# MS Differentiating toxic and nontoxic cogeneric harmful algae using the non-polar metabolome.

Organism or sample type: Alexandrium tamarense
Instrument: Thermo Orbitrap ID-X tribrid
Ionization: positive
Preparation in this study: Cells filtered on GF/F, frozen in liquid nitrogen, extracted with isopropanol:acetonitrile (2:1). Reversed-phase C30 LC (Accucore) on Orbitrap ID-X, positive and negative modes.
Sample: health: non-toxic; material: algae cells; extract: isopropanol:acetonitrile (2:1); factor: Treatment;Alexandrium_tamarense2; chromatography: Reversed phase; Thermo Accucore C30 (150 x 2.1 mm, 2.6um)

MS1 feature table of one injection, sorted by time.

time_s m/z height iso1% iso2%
361 560.504 9.4e5 53 -
362 629.550 1.4e6 53 -
364 1084.839 6.6e5 66 30
365 966.739 5.2e6 63 21
365 982.771 1.8e6 61 16
365 912.693 1.3e6 61 -
365 996.786 1.2e6 71 21
365 943.663 2.7e6 56 18
365 413.266 7.2e5 - -
365 614.514 6.3e5 40 -
367 1040.755 8.8e5 75 29
367 1068.786 5.5e5 70 25
368 610.541 2.3e6 40 9
368 1110.833 1.4e6 67 28
368 902.708 1.3e6 68 14
368 930.739 1.1e6 59 21
368 615.496 1.1e6 43 -
368 1280.075 1.1e6 89 50
368 1124.849 7.9e5 75 30
368 1244.039 7.4e5 91 34
368 351.253 7.2e5 - -
368 584.525 6.7e5 40 -
368 661.588 5.9e5 40 -
368 907.663 9.8e5 57 18
369 828.614 6.2e5 61 -
369 1034.802 6.0e5 65 28
369 964.724 6.0e5 65 -
369 687.604 5.7e5 50 -
370 832.606 2.8e6 52 15
370 952.703 7.0e5 75 -
371 820.606 1.1e6 46 13
371 1068.700 5.2e6 84 30
371 565.567 4.3e6 44 7
371 652.672 3.1e6 46 11
371 666.687 3.1e6 45 10
371 966.572 2.7e6 - -
371 610.625 1.1e6 40 -
371 989.561 1.0e6 86 -
371 907.522 9.0e5 77 25
372 636.556 3.5e6 42 11
372 952.724 1.7e6 68 20
372 957.679 1.3e6 63 24
372 736.588 7.4e5 53 12
373 980.755 1.5e6 74 -
373 641.512 8.1e5 43 -
373 1036.818 7.6e5 78 22
373 808.609 5.8e5 - -
373 760.609 1.7e6 45 44
373 950.687 6.5e5 67 -
374 830.687 2.2e6 57 15
374 844.703 1.4e6 61 19
374 788.640 9.8e5 58 15
376 972.786 1.1e6 69 21
376 958.771 1.9e6 71 21
376 888.692 1.4e6 57 20
376 917.727 6.7e5 25 -
377 1060.818 2.9e6 70 27
377 990.739 2.4e6 70 -
377 1074.833 1.9e6 74 30
377 1018.771 1.5e6 68 24
378 784.666 1.1e6 45 22
379 894.718 2.0e6 60 17
379 838.656 1.2e6 68 -
379 1030.603 8.7e5 88 48
379 948.729 7.0e5 - -
379 616.509 6.0e5 33 -
379 998.802 4.1e6 69 26
379 712.588 3.6e6 48 9
379 880.703 3.3e6 64 15
379 925.488 3.1e6 66 35
379 810.625 3.0e6 59 14
379 959.494 2.2e6 76 37
379 669.546 1.0e6 55 -
379 1046.744 9.5e5 66 -
379 341.305 8.1e5 24 -
379 965.481 6.9e5 79 45
379 1016.755 6.1e5 64 -
379 854.687 6.0e5 - -
380 908.755 4.4e6 61 18
380 942.739 3.0e6 61 18
380 922.771 2.5e6 59 18
380 1360.065 1.1e6 95 43
380 792.672 8.9e5 44 -
380 843.632 6.8e5 75 -
380 838.677 3.9e6 54 17
380 714.603 3.2e6 52 13
380 644.561 2.2e6 48 11
380 866.708 1.9e6 54 21
380 919.664 9.4e5 61 24
381 940.724 2.8e6 58 -
381 660.556 2.3e6 50 14
381 1024.817 1.9e6 65 29
381 836.640 1.4e6 43 -
381 790.598 6.8e5 67 -
381 938.708 3.3e6 60 -
381 1008.786 3.3e6 75 -
381 1010.802 2.9e6 70 33
381 900.729 2.6e6 58 17
381 1022.802 2.2e6 75 -
381 966.739 1.8e6 65 -
